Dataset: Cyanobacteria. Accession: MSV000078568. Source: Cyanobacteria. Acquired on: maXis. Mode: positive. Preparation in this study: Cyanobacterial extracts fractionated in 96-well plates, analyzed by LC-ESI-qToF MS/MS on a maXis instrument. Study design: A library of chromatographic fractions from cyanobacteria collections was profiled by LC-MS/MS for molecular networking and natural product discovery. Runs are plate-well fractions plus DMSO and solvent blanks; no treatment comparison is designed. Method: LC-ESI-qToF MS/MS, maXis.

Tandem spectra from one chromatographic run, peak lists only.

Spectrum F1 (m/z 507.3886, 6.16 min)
strong (>30%): 220.935 224.129 230.110 232.092 232.122 243.120 244.120 259.111 281.210 348.027 393.952 418.153 421.237 422.388 437.241 446.908 460.840 469.865

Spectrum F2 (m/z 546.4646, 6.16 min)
strong (>30%): 149.089 177.111 199.097 238.180 291.232 321.147 336.262 353.237 357.985 372.867 373.444 379.363 434.897 478.802 484.340 529.370 530.356 542.389

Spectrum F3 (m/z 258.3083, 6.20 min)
strong (>30%): 127.039 178.986 183.900 196.798 234.936 256.261
medium (5-30%): 115.053 137.846 172.044 177.085 185.011 209.998 213.043 215.043 237.180 237.996 241.955 252.959

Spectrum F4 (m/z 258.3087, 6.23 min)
strong (>30%): 135.944 161.093 164.154 178.941 184.997 200.039 200.126 219.096 230.270 233.945 235.122 240.135 240.273 242.091 243.179 256.260 256.297
medium (5-30%): 127.042

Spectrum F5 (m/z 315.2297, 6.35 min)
strong (>30%): 110.124 111.085 167.081 177.084 180.140 195.068 217.015 233.896 235.118 236.892 238.094 253.151 275.189 278.301 293.193 302.186 313.210 313.683

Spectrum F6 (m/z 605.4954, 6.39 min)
strong (>30%): 226.953 253.161 265.964 274.951 287.233 297.009 331.226 365.287 420.194 444.236 469.662 484.319 488.317 499.788 511.805 544.314 561.295 603.297

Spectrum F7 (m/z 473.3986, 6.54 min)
strong (>30%): 129.039 205.138 226.957 229.944 232.231 275.879 293.170 293.203 311.235 314.890 327.232 332.796 341.876 413.214 426.973 431.099 470.279 471.349

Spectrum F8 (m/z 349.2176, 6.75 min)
strong (>30%): 145.099 233.015 238.961 249.182 306.281 315.270 333.277 334.286 347.259
medium (5-30%): 93.070 145.125 180.170 198.152 253.212 263.199 281.855 293.975 305.977

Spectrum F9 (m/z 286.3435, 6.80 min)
strong (>30%): 95.093 106.087 111.104 121.027 138.031 142.168 169.921 173.011 183.073 198.214 233.127 236.142 247.237 252.216 267.124 268.300 284.301 284.330

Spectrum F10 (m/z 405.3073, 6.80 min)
strong (>30%): 143.088 147.006 195.074 195.920 232.138 232.924 289.179 292.894 293.166 294.177 309.202 324.126 327.229 330.799 340.194 359.176 366.158 403.303

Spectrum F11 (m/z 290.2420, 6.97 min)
strong (>30%): 121.099 135.117 151.145 161.060 174.914 201.085 202.918 205.053 219.117 220.935 223.130 228.952 233.164 237.131 273.217 285.217 287.028 288.313

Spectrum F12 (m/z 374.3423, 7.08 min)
strong (>30%): 151.108 164.106 205.104 209.805 217.881 218.929 264.119 269.168 282.923 286.270 290.180 296.177 314.210 323.886 331.224 337.933 365.214 372.284

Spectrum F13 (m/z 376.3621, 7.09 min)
strong (>30%): 136.109 147.112 181.106 188.063 194.094 233.072 234.981 247.159 322.318 323.914 335.675 341.141 359.323 363.773 373.275 373.694 374.248 374.707

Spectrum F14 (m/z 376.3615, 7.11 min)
strong (>30%): 160.898 195.121 206.002 243.098 263.134 298.926 301.132 307.186 315.197 316.230 322.197 347.941 353.009 365.917 368.121 373.301 374.229 374.294

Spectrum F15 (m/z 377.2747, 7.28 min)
strong (>30%): 133.061 135.050 183.072 192.939 193.869 195.128 220.125 232.189 243.288 262.122 262.180 321.123 333.131 335.241 335.883 338.221 356.725 375.271

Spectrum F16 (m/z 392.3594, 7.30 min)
strong (>30%): 221.172 250.177 374.301
medium (5-30%): 108.041 150.090 164.105 178.119 192.131 220.165 222.177 236.159 238.176 249.205 250.223 251.179 264.189 290.208 375.307

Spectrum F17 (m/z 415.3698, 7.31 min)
strong (>30%): 379.300 397.307 398.310
medium (5-30%): 169.099 171.113 181.097 183.120 193.191 197.127 204.184 205.198 239.182 271.168 283.242 351.299 369.316 370.321 399.318

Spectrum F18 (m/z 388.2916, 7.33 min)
strong (>30%): 119.086 164.100 192.130 220.164 221.175 236.161 239.142 248.189 250.175 264.197 276.117 303.725 324.864 348.138 353.188 374.302 374.456
medium (5-30%): 194.116

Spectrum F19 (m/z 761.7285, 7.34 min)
strong (>30%): 388.243 389.248 392.312
medium (5-30%): 164.105 178.119 192.137 221.168 222.177 276.117 290.208 374.295 390.246 393.314
weak (<5%): 214.938 262.177 375.296 395.228 633.204

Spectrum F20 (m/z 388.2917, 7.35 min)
strong (>30%): 176.106 194.116 221.174 262.178 328.227 374.299
medium (5-30%): 136.072 155.075 164.100 216.103 220.158 224.112 250.176 276.115 277.131 283.197 330.995 386.169

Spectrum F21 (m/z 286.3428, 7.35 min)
strong (>30%): 95.050 133.059 155.070 186.090 218.128 220.926 248.152 250.187 253.051 266.282 268.295 284.292 284.323
medium (5-30%): 228.137

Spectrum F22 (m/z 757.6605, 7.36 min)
strong (>30%): 388.245 389.248 392.312
medium (5-30%): 262.177 393.316
weak (<5%): 178.121 276.119 390.251

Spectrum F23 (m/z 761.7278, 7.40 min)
strong (>30%): 262.177 392.312
medium (5-30%): 263.180 263.217 388.241 389.248 391.194 391.247 393.316 394.325
weak (<5%): 250.168 374.296

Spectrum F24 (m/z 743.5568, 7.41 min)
strong (>30%): 374.300 392.312
medium (5-30%): 105.069 262.176 283.193 355.748 359.143 375.227 375.305 376.319 388.267 393.316 429.206 503.264 582.302 583.359 641.369 642.364

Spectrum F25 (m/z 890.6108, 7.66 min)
strong (>30%): 579.266
medium (5-30%): 262.180 277.171 398.150 569.308 601.432 623.761 665.089 694.322 695.331 734.182 737.233 768.136 770.228 773.667 778.741 796.722 839.331

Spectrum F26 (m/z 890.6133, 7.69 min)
strong (>30%): 158.965 226.947 241.036 417.177 455.319 470.305 542.343 559.868 579.261 580.272 599.866 683.897 694.330 780.641 780.693 794.711 810.317 848.732

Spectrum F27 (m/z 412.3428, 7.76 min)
strong (>30%): 376.319 377.321
weak (<5%): 378.324 410.255

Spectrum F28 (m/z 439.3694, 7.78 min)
strong (>30%): 107.963 209.010 210.148 250.169 274.183 281.869 308.849 312.044 327.755 361.174 363.189 372.165 374.854 381.328 431.320 437.226

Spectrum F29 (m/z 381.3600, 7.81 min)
strong (>30%): 363.303 364.307
medium (5-30%): 146.103 153.017 157.106 159.113 201.161 209.128 211.144 215.035 223.146 224.156 237.157 250.172 271.238 284.172 293.234 365.302

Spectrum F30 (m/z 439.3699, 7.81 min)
strong (>30%): 204.876 205.018 251.050 328.926 335.306 352.956 371.270 405.684 410.408 416.445 439.375
